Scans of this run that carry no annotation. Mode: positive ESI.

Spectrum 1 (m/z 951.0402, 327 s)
<peaks>
84.0800:4.0
199.1070:15.9
261.1246:4.6
277.1541:100.0
278.1574:17.8
312.1906:3.2
318.1810:7.0
327.1992:5.0
346.1754:33.3
347.1798:8.5
360.1934:19.4
361.1942:5.0
397.2440:9.3
445.2453:57.4
446.2469:16.0
457.2471:4.0
459.2602:7.6
468.2770:4.3
539.3160:8.6
542.2977:11.7
543.2994:4.7
601.3366:4.9
638.3870:33.1
639.3907:11.1
686.3961:4.0
756.4291:8.0
841.4832:11.9
842.4790:5.3
912.5196:5.2
913.5159:3.1
</peaks>

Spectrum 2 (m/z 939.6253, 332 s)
<peaks>
97.0995:4.7
111.1151:5.6
123.1164:6.9
127.0382:8.0
137.1310:7.5
145.0478:7.1
151.1463:6.1
153.1627:4.1
157.1200:5.1
171.1374:5.8
175.1466:6.5
179.1419:5.0
185.1534:5.2
193.1579:10.3
197.1539:5.3
201.0747:4.9
207.2103:31.6
211.1675:6.0
219.0854:32.4
220.0883:4.3
225.2205:37.7
226.2242:9.3
235.2417:4.9
245.2265:27.8
246.2294:7.2
263.2364:100.0
264.2404:19.6
281.2476:97.7
282.2500:19.8
299.2578:11.0
425.2903:34.7
426.2935:9.2
443.3003:66.0
444.3052:19.0
461.3116:16.4
462.3149:5.0
</peaks>

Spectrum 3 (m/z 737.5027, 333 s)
<peaks>
97.0649:4.7
123.0414:11.8
123.0760:4.6
137.0573:10.5
139.0755:3.7
151.1102:3.0
161.0959:3.8
165.0957:3.7
179.0661:4.1
181.0799:3.0
195.0623:3.0
197.0741:5.5
203.1051:3.1
209.0837:4.3
211.0944:5.9
221.0736:4.8
221.1127:6.1
237.0995:4.1
239.0906:3.1
267.1190:5.1
269.1367:4.6
295.1164:3.0
311.1435:4.4
341.1605:4.9
343.1762:3.0
351.1685:3.2
381.1934:4.7
393.2214:3.6
415.1946:3.4
433.2467:3.4
437.2169:4.9
465.2440:3.5
466.2480:4.0
649.4454:4.6
650.4426:3.5
737.5032:100.0
</peaks>

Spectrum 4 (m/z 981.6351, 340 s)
<peaks>
109.0990:3.2
111.1162:3.7
123.1143:5.3
125.1311:3.5
137.1316:5.0
151.1459:8.2
157.1221:5.0
167.1413:3.5
175.1463:7.0
193.1586:7.5
197.1508:4.1
201.0744:3.9
207.2105:20.1
211.1696:4.9
219.0847:20.4
225.2200:15.5
226.2229:5.2
235.2409:6.2
245.2264:28.2
246.2285:7.9
263.2366:100.0
264.2412:17.5
279.2338:3.5
281.2473:61.3
282.2499:9.4
299.2569:3.9
323.2563:4.7
407.2787:3.7
425.2890:64.1
426.2943:19.7
427.2973:3.6
443.3000:44.3
444.3028:11.3
461.3093:6.3
485.3114:4.8
567.3168:6.3
</peaks>

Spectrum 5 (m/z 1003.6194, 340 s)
<peaks>
99.0422:5.9
123.0402:15.2
137.0579:15.2
178.0979:9.7
181.0801:10.6
193.0829:6.5
197.0772:7.3
209.0807:13.1
237.1079:16.5
251.1231:8.9
255.1222:9.3
267.1212:7.3
295.1842:5.4
341.1519:5.3
367.1353:5.8
367.1702:6.8
369.1896:6.6
383.2004:5.6
403.1919:6.4
407.2437:6.4
415.1280:10.0
416.1307:7.7
417.1258:7.2
453.2041:6.8
457.2386:6.5
475.2596:6.1
499.2462:5.5
513.2389:6.0
515.2368:6.2
521.3826:7.8
529.2526:7.9
541.2822:7.0
561.2416:5.3
589.3040:6.4
1001.5619:21.1
1003.6163:100.0
</peaks>

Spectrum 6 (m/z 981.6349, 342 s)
<peaks>
109.0993:8.3
123.0765:4.9
123.1160:5.9
129.0897:4.8
137.0553:9.4
137.1319:6.2
145.0539:6.0
153.1239:4.0
175.1468:6.5
185.1464:4.0
193.0866:4.4
193.1557:9.2
197.0780:4.7
205.1989:8.6
207.2078:17.6
208.2124:6.3
209.0756:4.3
219.0838:4.5
225.2203:15.3
235.2415:5.1
245.2247:35.3
246.2260:7.2
255.1210:5.5
263.2365:100.0
264.2393:24.7
279.2361:6.6
281.2457:49.0
282.2495:12.6
299.2569:7.2
425.2887:72.9
426.2918:18.9
437.2151:4.1
443.3000:23.1
455.2263:4.1
461.3036:5.5
567.2080:4.0
</peaks>

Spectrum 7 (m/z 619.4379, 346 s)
<peaks>
97.0641:5.5
113.0558:5.0
121.0623:4.7
123.0406:16.0
123.0783:8.2
137.0954:4.9
138.0592:4.9
151.0737:6.9
179.0653:9.2
181.0818:6.0
195.0976:4.8
197.0774:7.8
209.0744:7.7
235.1297:5.9
255.1195:9.0
271.1176:9.3
289.0971:5.9
289.9445:4.9
291.1585:8.2
292.9267:5.0
307.1513:8.7
311.1428:8.0
329.1579:6.2
333.2035:6.9
337.1622:4.8
351.1815:4.7
361.2354:5.2
383.1714:5.0
393.9675:8.8
401.2397:5.1
437.1965:5.5
476.0033:6.7
477.9890:11.5
540.0076:21.1
558.0233:9.2
619.4407:100.0
</peaks>

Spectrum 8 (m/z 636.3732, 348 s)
<peaks>
97.0628:10.3
121.0604:10.7
123.0400:19.0
137.0596:8.9
177.0878:10.7
181.0830:7.7
183.0644:9.8
193.0826:8.8
195.1007:10.3
207.0937:8.4
209.0793:19.3
211.0942:10.6
235.0929:12.6
235.1304:12.2
237.1066:10.0
249.1440:8.3
255.1207:18.6
269.1318:9.2
277.1388:10.4
293.1371:14.6
295.1187:13.6
295.1538:11.1
309.1314:12.9
309.1642:8.0
311.1465:14.3
323.1439:15.8
327.1393:10.8
329.1530:9.6
333.2126:10.0
335.2189:7.9
355.2812:12.8
381.1895:11.1
383.1885:8.1
490.3141:12.6
534.2990:8.1
636.3708:100.0
</peaks>

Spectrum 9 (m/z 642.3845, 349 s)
<peaks>
123.0417:25.1
123.0798:19.4
137.0550:15.6
178.0841:13.7
197.0772:10.8
209.0768:16.6
223.0916:12.1
231.0982:13.7
234.1119:14.8
237.1084:13.5
246.1124:19.5
257.0798:14.2
258.0770:11.1
264.1271:19.7
272.0951:11.2
274.1062:33.1
275.1074:10.9
292.1178:37.3
295.1476:12.2
302.1008:19.5
311.1493:11.4
318.0976:21.0
320.1125:59.8
320.1870:15.3
321.1171:10.7
330.1714:13.1
331.1594:13.2
336.1063:36.7
346.0877:18.1
346.1634:16.7
348.1857:12.7
364.1032:100.0
374.1609:29.1
376.1770:16.1
382.1135:59.5
420.1687:16.9
</peaks>

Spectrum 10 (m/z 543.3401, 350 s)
<peaks>
123.0415:4.9
123.0790:4.8
137.0562:4.5
151.0725:4.3
181.0844:5.9
205.1245:3.2
209.0778:6.9
232.1333:4.9
237.1088:6.0
407.2401:100.0
408.2451:26.0
409.2508:3.5
487.2831:8.8
543.3407:99.8
</peaks>

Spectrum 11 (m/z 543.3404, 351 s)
<peaks>
123.0404:6.5
123.0790:2.0
137.0568:3.6
149.0730:3.9
164.0791:2.0
177.0893:2.6
179.1053:3.2
181.0814:4.8
197.0788:3.5
205.1204:6.1
209.0784:3.6
233.1178:4.2
237.1067:3.3
266.1911:2.0
267.1210:2.9
271.1140:3.7
279.1549:3.1
281.1305:2.2
283.1176:2.2
295.1523:2.8
297.1288:3.3
321.1802:7.4
322.1854:17.1
323.1808:4.2
334.2755:2.7
339.1861:2.3
340.1932:3.1
353.1543:2.3
407.2411:14.6
408.2453:3.3
411.3112:3.0
487.2809:8.1
488.2794:3.2
540.3679:2.9
541.3224:4.2
543.3413:100.0
</peaks>

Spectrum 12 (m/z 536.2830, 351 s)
<peaks>
151.0728:5.2
219.1113:4.5
265.1166:8.2
265.1910:4.5
293.1340:4.2
293.1842:9.3
307.1518:21.9
308.1562:5.7
309.1647:4.0
317.1497:4.4
321.1807:100.0
322.1843:10.5
339.1897:6.9
367.2579:7.4
395.2523:42.9
396.2556:6.5
469.3255:10.4
</peaks>

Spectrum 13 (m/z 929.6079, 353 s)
<peaks>
97.0650:3.1
123.0401:7.3
123.0783:4.6
137.0540:9.2
181.0838:7.6
193.0824:4.3
195.1003:4.4
197.0806:3.9
209.0752:5.2
237.1103:3.9
251.1248:7.3
253.1066:3.6
255.1176:5.7
311.1505:4.6
345.1476:4.8
349.1596:4.4
401.1738:3.1
407.2016:3.1
425.2562:3.2
459.2179:4.6
473.2294:3.1
474.2834:61.0
475.2878:20.3
476.2972:100.0
477.2361:7.1
477.3012:21.3
478.3031:4.8
481.2451:3.3
543.2841:3.9
543.3413:3.5
544.3578:3.1
</peaks>

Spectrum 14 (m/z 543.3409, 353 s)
<peaks>
97.0631:3.8
109.0640:3.5
115.0766:3.0
123.0423:5.6
123.0791:3.1
137.0575:4.1
181.0841:9.7
191.1034:3.6
193.0823:3.7
195.1023:4.4
197.0766:4.0
205.1212:11.5
209.0753:6.2
223.0956:4.8
232.1295:3.3
233.1132:3.0
237.1097:6.9
239.0858:3.5
255.1209:4.0
267.1198:4.7
279.1537:5.6
295.1493:6.7
297.1331:3.2
311.1430:4.5
353.1968:4.7
407.2406:100.0
408.2423:26.8
541.2965:3.9
543.3408:23.1
</peaks>

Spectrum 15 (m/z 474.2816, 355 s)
<peaks>
95.0832:1.1
97.0633:2.6
99.0429:1.3
101.0594:1.5
109.0224:1.1
109.0620:1.0
123.0401:4.6
123.0774:1.3
123.1161:1.2
137.0567:2.0
137.0920:1.0
139.0738:1.2
147.1158:1.3
151.1109:1.7
153.0507:1.1
153.0874:1.2
165.0509:1.5
176.1078:1.0
181.0813:1.5
193.0881:1.4
197.0769:2.3
198.1110:1.0
209.0775:1.5
221.0776:1.2
223.0861:1.1
237.1092:1.3
251.1227:1.5
253.1401:1.0
255.1208:1.4
267.1196:1.5
305.1779:0.9
374.2222:1.1
418.2182:8.9
419.2230:1.6
420.2358:4.1
474.2823:100.0
</peaks>

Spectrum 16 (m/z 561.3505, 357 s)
<peaks>
97.0658:5.2
99.0443:3.8
123.0393:4.5
123.0811:5.2
124.0435:4.0
125.0581:3.9
137.0562:4.5
153.0559:4.2
181.0847:6.5
183.0620:3.4
192.0770:3.5
209.0789:7.2
223.0967:8.3
237.1455:3.7
253.1054:4.6
255.1220:8.1
271.1127:3.9
279.1140:6.8
281.1358:3.4
291.1183:3.4
293.1719:5.5
296.1513:3.6
309.1340:3.5
309.1684:4.3
321.1680:3.8
389.2417:11.5
390.2429:5.5
403.3198:3.5
408.2392:7.3
433.3129:3.5
443.2308:4.6
505.2914:5.8
558.3484:3.4
559.3970:10.9
559.4684:4.3
561.3523:100.0
</peaks>

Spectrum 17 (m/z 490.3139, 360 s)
<peaks>
97.0611:0.9
123.0412:1.0
147.0817:1.2
159.0792:1.4
163.0742:0.8
169.0991:2.3
197.0941:1.5
241.0884:1.2
289.1069:1.0
305.1707:1.0
360.1766:0.9
431.3456:0.7
432.2345:3.2
433.2419:0.9
434.2505:6.0
435.2562:2.3
487.3617:3.1
488.2980:21.5
488.3673:2.2
490.3141:100.0
</peaks>

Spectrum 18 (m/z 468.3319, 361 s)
<peaks>
107.0484:32.0
121.0609:18.1
123.0396:28.6
123.0801:24.4
123.1146:11.7
150.0892:38.7
153.0524:13.2
162.1267:19.1
163.1109:37.9
165.1271:19.8
177.0859:11.1
179.0703:12.5
181.0827:16.0
190.1214:57.6
191.1030:17.8
192.1383:30.8
193.0840:19.7
197.0767:9.7
207.0989:14.0
216.1001:14.1
218.1160:42.2
219.1189:10.6
220.0951:35.6
223.0945:12.9
234.1108:11.2
236.1279:49.2
237.1089:18.6
238.1074:12.2
255.1183:12.1
262.1089:14.0
264.1222:100.0
265.1254:29.8
267.1199:10.6
281.1325:9.9
295.1483:9.5
337.1639:12.5
</peaks>

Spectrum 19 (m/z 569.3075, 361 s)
<peaks>
121.0600:6.9
123.0412:14.8
123.0792:6.7
137.0562:6.4
163.0701:5.4
181.0821:9.2
184.1681:5.1
193.0828:5.8
195.1010:6.1
197.0792:9.0
209.0776:12.2
221.1137:4.7
223.0961:8.1
235.1268:4.5
237.1077:11.2
251.1217:5.4
253.1033:8.2
265.1046:7.8
267.1162:8.9
279.1160:7.2
283.1140:4.6
293.1362:4.7
295.1130:5.7
295.1494:5.3
309.1298:5.9
311.1467:10.2
313.1627:5.8
321.1801:6.1
323.1487:5.6
325.1621:5.9
336.2187:4.3
395.2492:5.3
469.3343:5.9
513.2475:5.3
539.3699:9.1
569.3077:100.0
</peaks>

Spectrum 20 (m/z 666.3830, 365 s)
<peaks>
123.0396:5.0
137.0555:3.3
151.0716:7.6
152.0800:4.4
165.0875:3.5
166.0967:4.2
181.0833:4.2
193.0848:3.0
195.0994:3.6
197.0765:4.0
209.0769:3.8
253.1048:3.2
266.1485:9.4
280.1647:4.0
295.1503:23.2
296.1555:4.7
309.1664:17.9
323.1464:3.2
407.2404:100.0
408.2422:18.9
409.2497:5.3
423.2357:10.7
567.3181:4.2
663.4658:3.4
</peaks>

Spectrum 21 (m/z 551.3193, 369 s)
<peaks>
97.0619:1.6
123.0415:5.2
123.0797:2.5
124.0454:1.2
137.0543:1.9
163.0764:1.4
165.0512:2.5
181.0828:2.1
193.0809:2.4
195.0989:1.2
205.0808:1.9
205.1208:1.3
207.0992:1.6
209.0743:2.9
235.1262:1.3
237.1135:1.4
251.1220:2.2
255.1241:1.2
265.1042:1.4
267.1191:2.1
277.1470:1.3
281.1349:2.4
293.1359:1.8
295.1136:3.0
295.1519:2.0
307.1526:2.8
309.1300:1.2
323.1466:1.5
351.1711:1.3
393.1910:4.3
452.2475:1.6
495.2579:15.5
496.2589:4.0
548.3923:1.4
549.3489:3.1
551.3197:100.0
</peaks>

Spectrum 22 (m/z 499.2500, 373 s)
<peaks>
113.0573:26.0
119.0838:23.8
123.0413:63.9
123.1158:19.4
137.0549:37.9
163.0729:45.2
164.0783:30.9
179.0671:40.5
179.1026:40.6
181.0807:100.0
193.0824:28.0
195.0986:78.4
197.0790:38.5
209.0759:42.7
221.1142:19.6
223.0928:37.0
235.1292:39.7
237.1046:44.5
238.1102:20.7
239.0890:27.8
251.0874:37.2
251.1214:26.5
253.1399:23.6
255.1217:40.5
265.1031:21.4
267.1213:26.1
295.1212:20.1
295.1540:84.2
309.1280:19.6
309.1647:24.7
311.1449:23.2
367.1593:25.8
369.1884:43.6
469.3462:28.3
497.2335:21.6
499.2465:27.6
</peaks>

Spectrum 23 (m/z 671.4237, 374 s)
<peaks>
123.0414:2.9
123.0810:1.2
137.0547:2.3
138.0636:1.3
151.0725:0.9
181.0828:2.3
195.0993:1.5
197.0744:1.6
209.0779:1.6
237.1073:0.9
251.1226:1.5
255.1159:1.0
266.1466:1.7
279.1567:2.7
295.1501:1.3
309.1293:0.9
329.1575:1.0
341.1562:1.2
347.2020:1.0
351.1808:1.0
360.2146:25.8
361.2173:4.6
369.1877:1.2
375.1931:1.5
407.2407:27.6
408.2435:7.4
409.2436:0.9
449.2638:1.1
450.2682:1.8
489.2030:3.2
535.3260:1.0
615.3635:3.5
616.3676:1.9
669.4105:2.8
669.4679:1.4
671.4251:100.0
</peaks>

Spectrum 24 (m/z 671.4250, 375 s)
<peaks>
151.0712:2.7
360.2144:48.1
361.2186:11.1
407.2408:49.3
408.2440:9.8
409.2489:2.6
615.3613:4.7
616.3627:2.0
669.4068:2.2
671.4250:100.0
</peaks>

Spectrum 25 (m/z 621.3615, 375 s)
<peaks>
123.0404:1.1
179.1046:0.5
197.0761:0.9
237.1088:0.5
323.1428:0.6
329.1595:0.5
518.3038:0.6
519.2945:2.7
520.2996:0.7
521.3076:6.0
522.3104:2.1
540.0045:0.9
544.2866:0.7
565.2989:2.5
566.3001:0.7
618.3589:3.3
619.3638:1.8
619.4412:1.4
621.3613:100.0
</peaks>

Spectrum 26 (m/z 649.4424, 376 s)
<peaks>
123.0402:17.4
123.0804:9.0
137.0582:9.6
176.1037:8.9
181.0837:6.3
195.0990:7.4
221.1125:5.8
235.1301:6.4
251.1223:8.1
272.1614:7.1
289.1922:10.3
297.1588:10.6
299.1767:21.2
315.1649:8.3
317.1494:28.8
317.1848:95.0
318.1522:8.3
318.1891:18.3
325.1574:9.3
329.1564:5.9
333.1825:6.6
335.1809:7.1
343.1670:16.7
345.1806:100.0
346.1826:29.5
349.1611:9.1
361.1763:7.8
371.1603:8.6
373.2472:17.3
389.1711:36.9
390.1754:11.2
401.2452:17.2
402.2471:11.1
445.2307:11.6
647.3811:8.1
647.4662:12.7
</peaks>

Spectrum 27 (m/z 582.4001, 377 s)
<peaks>
123.0427:3.0
136.0746:8.3
141.0539:3.8
169.0484:22.0
179.0334:3.5
190.1219:5.7
202.1216:15.2
203.1063:8.7
204.1040:3.9
204.1372:26.5
205.1413:3.1
220.1328:8.1
230.1168:77.0
231.1198:12.7
232.1323:100.0
233.1359:15.9
248.1273:23.6
249.1281:3.4
258.1117:17.0
260.1269:12.7
266.1371:4.5
276.1222:83.3
277.1255:13.5
278.1373:9.8
294.1329:28.8
295.1363:4.7
302.1023:5.8
304.1175:43.4
305.1203:7.9
322.1284:56.4
323.1318:10.5
332.1848:5.0
350.1943:3.6
378.1913:6.8
</peaks>

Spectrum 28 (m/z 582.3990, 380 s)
<peaks>
123.0414:5.5
137.0560:4.5
169.0503:6.0
179.0326:15.0
193.0835:5.4
202.1181:8.0
203.1070:6.3
204.1389:5.8
206.0799:7.4
209.0775:7.5
221.1129:5.2
228.1009:7.0
230.1170:100.0
231.1210:15.6
232.1326:18.9
237.1126:4.7
246.1120:8.7
248.1268:5.9
249.1142:5.3
256.0968:6.8
258.1104:5.7
260.0899:5.3
267.1191:4.9
274.1072:16.1
276.1219:50.6
277.1262:12.0
292.1158:4.8
294.1327:5.1
295.1525:4.6
302.1027:14.7
303.1081:4.2
304.1187:5.4
320.1134:8.6
322.1269:9.9
332.1855:7.8
376.1764:8.2
</peaks>

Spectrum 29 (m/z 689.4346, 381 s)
<peaks>
97.0633:3.1
123.0406:8.0
137.0576:5.6
172.0723:3.5
177.0868:2.5
181.0834:3.6
183.0639:3.9
195.1001:4.0
197.0786:2.7
209.0792:3.6
237.1046:3.3
251.1061:8.0
255.1201:4.9
269.1332:2.5
279.0999:11.4
307.0960:12.8
325.1164:2.5
325.1739:5.5
329.1567:5.5
353.1737:12.2
354.1790:3.5
369.1892:3.7
381.1661:11.6
382.1726:2.5
385.1852:3.5
398.1953:3.6
427.2474:2.5
436.2143:2.9
455.2425:4.4
472.2730:3.8
517.3222:6.9
633.3701:6.8
634.3746:2.5
686.4411:7.9
687.4473:2.8
689.4335:100.0
</peaks>

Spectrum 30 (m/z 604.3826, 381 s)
<peaks>
123.0406:3.8
179.1042:2.0
181.0823:2.4
193.0793:2.9
195.0986:1.9
197.0756:3.0
209.0768:3.2
223.1089:5.2
237.0874:6.5
251.1066:6.8
252.1090:1.9
253.1030:1.8
255.1172:2.0
267.1230:4.2
277.1411:1.9
279.1037:4.8
279.1576:3.5
280.1053:2.1
281.1355:2.0
293.1380:2.0
297.1118:3.0
307.0978:2.9
313.1595:1.9
323.1469:2.2
325.1668:2.1
329.1559:3.4
351.1733:2.4
353.1744:14.6
354.1776:2.2
381.1689:3.0
546.3032:6.2
548.3189:9.4
549.3203:2.8
601.4459:4.4
602.3663:50.9
604.3821:100.0
</peaks>

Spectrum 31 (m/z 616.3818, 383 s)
<peaks>
123.0395:1.0
181.0813:0.6
246.1482:0.6
290.1396:0.6
336.1451:0.6
345.1674:0.5
486.2495:1.3
504.2541:1.0
535.3254:0.6
560.3192:8.7
561.3190:2.5
562.3344:3.4
563.3371:1.3
616.3823:100.0
</peaks>

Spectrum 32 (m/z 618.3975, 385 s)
<peaks>
123.0406:1.3
137.0578:1.1
181.0838:1.2
279.1567:1.2
295.0960:2.0
329.1555:1.4
369.1681:1.6
488.2584:1.0
560.3171:3.0
561.3228:1.3
562.3347:8.5
563.3396:2.3
616.3821:33.9
618.3979:100.0
</peaks>

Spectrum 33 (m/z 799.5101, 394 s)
<peaks>
123.0409:2.3
137.0586:1.5
151.0706:1.1
181.0825:1.5
184.0719:2.1
193.0812:1.5
195.0981:0.9
197.0776:0.9
209.0783:1.2
219.1216:1.2
223.0933:1.0
237.1066:1.1
255.1195:1.0
266.1484:1.7
279.1566:12.8
280.1607:2.6
309.1331:0.8
360.2132:1.7
381.1877:1.0
407.2410:8.0
408.2417:2.2
429.2017:1.6
488.2966:3.9
489.3005:1.4
504.2749:1.0
577.3483:1.6
578.3499:1.4
663.4093:15.7
664.4100:5.0
665.4164:1.1
743.4496:2.6
744.4529:1.2
796.5236:3.0
797.0165:3.3
797.5032:3.5
799.5084:100.0
</peaks>

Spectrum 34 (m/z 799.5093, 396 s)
<peaks>
91.0385:1.6
151.0718:4.2
184.0729:1.5
219.1213:2.6
266.1488:1.5
279.1573:5.7
360.2122:1.7
407.2406:45.8
408.2434:11.1
488.2983:30.9
489.3030:10.7
490.3084:1.6
663.4089:13.0
664.4122:5.2
796.5178:2.3
797.0203:2.8
797.5180:1.5
799.5102:100.0
</peaks>

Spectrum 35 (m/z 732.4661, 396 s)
<peaks>
602.3324:0.6
676.4039:4.5
677.4086:1.6
730.4511:7.5
732.4672:100.0
</peaks>

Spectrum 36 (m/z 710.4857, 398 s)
<peaks>
179.0333:6.3
256.1333:14.0
258.1490:9.5
260.1275:11.4
274.1434:8.2
276.1588:9.8
284.1278:72.0
285.1311:15.3
286.1429:42.7
287.1462:8.0
302.1389:65.4
303.1417:11.1
304.1527:14.3
312.1233:26.4
314.1385:20.3
320.1494:7.8
330.1337:91.9
331.1371:17.7
332.1490:16.5
348.1439:62.2
349.1477:12.5
358.1284:27.8
358.2012:19.1
366.1556:6.2
374.1246:10.2
376.1402:100.0
377.1429:20.8
386.1972:40.7
387.2003:9.3
394.1508:17.4
404.2077:26.6
432.2016:7.1
450.2133:17.5
460.2717:8.2
506.2760:10.8
708.4670:6.5
</peaks>

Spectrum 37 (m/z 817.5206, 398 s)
<peaks>
123.0402:1.0
181.0836:0.5
197.0761:0.5
253.1029:0.5
645.4075:1.1
732.4702:2.6
733.4737:0.8
761.4553:2.6
762.4591:0.8
814.5238:0.5
817.5200:100.0
</peaks>

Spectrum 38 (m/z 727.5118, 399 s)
<peaks>
123.0387:5.2
137.0573:5.4
237.1116:4.3
279.1555:11.8
284.1279:13.3
286.1422:11.0
302.1386:14.2
312.1253:5.6
314.1400:4.5
330.1337:17.2
348.1451:15.5
358.1273:8.7
358.2021:8.0
374.1234:8.1
375.1294:5.2
376.1405:30.1
386.1980:14.3
394.1489:5.5
404.2066:8.8
405.2157:4.0
430.1876:4.2
450.2124:6.5
460.2699:7.2
506.2783:6.5
556.3251:8.3
560.3134:4.2
600.3127:9.1
602.3347:10.9
618.3232:8.7
620.3375:6.9
630.3945:6.5
656.3778:9.6
674.3889:100.0
675.3910:28.9
676.4023:78.0
677.4136:5.2
</peaks>

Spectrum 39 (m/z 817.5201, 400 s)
<peaks>
113.0562:0.8
123.0401:0.8
137.0560:1.8
181.0833:2.4
193.0860:1.0
195.0964:1.6
197.0757:1.8
207.0979:0.8
209.0773:1.2
211.0948:1.4
221.1136:1.2
237.1106:2.0
251.1254:1.0
253.1066:0.9
255.1212:1.4
279.1568:1.3
281.1366:0.8
311.1450:0.9
329.1587:1.1
339.1416:0.8
367.1711:0.8
369.1909:0.9
385.1848:0.9
399.2006:0.9
441.2454:1.2
443.2255:1.3
459.2174:1.0
471.2243:0.8
645.4139:1.8
651.4089:0.8
761.4536:2.2
762.4646:1.1
814.5327:4.2
815.3926:1.0
815.5300:1.2
817.5194:100.0
</peaks>

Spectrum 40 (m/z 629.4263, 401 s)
<peaks>
123.0408:26.0
137.0554:15.2
161.0584:18.8
175.0739:31.7
179.0325:10.1
179.0701:14.0
181.0835:20.7
193.0835:16.8
197.0774:11.7
203.0694:93.7
204.0730:11.3
205.0818:11.8
209.0778:13.5
221.0801:41.9
223.0923:13.5
237.1104:13.8
247.0589:9.5
249.0761:21.5
249.1494:21.9
253.1084:10.4
255.1199:12.1
267.1196:11.8
277.1432:100.0
278.1458:22.2
279.1574:10.8
293.0657:20.0
295.1529:10.0
303.1238:11.0
305.1379:42.9
306.1388:11.0
313.1618:11.1
323.1487:16.9
329.1586:13.7
351.2130:20.3
379.2148:27.4
627.3848:18.7
</peaks>

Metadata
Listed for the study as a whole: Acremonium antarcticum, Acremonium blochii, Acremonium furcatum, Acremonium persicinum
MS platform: impact HD
Preparation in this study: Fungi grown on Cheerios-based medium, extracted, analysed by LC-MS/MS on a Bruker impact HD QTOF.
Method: LC-MS/MS, Bruker impact HD
Medium: Cheerios-based medium
Project: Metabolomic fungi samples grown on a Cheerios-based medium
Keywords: Metabolomic, fungi, Microbes, Cheerios
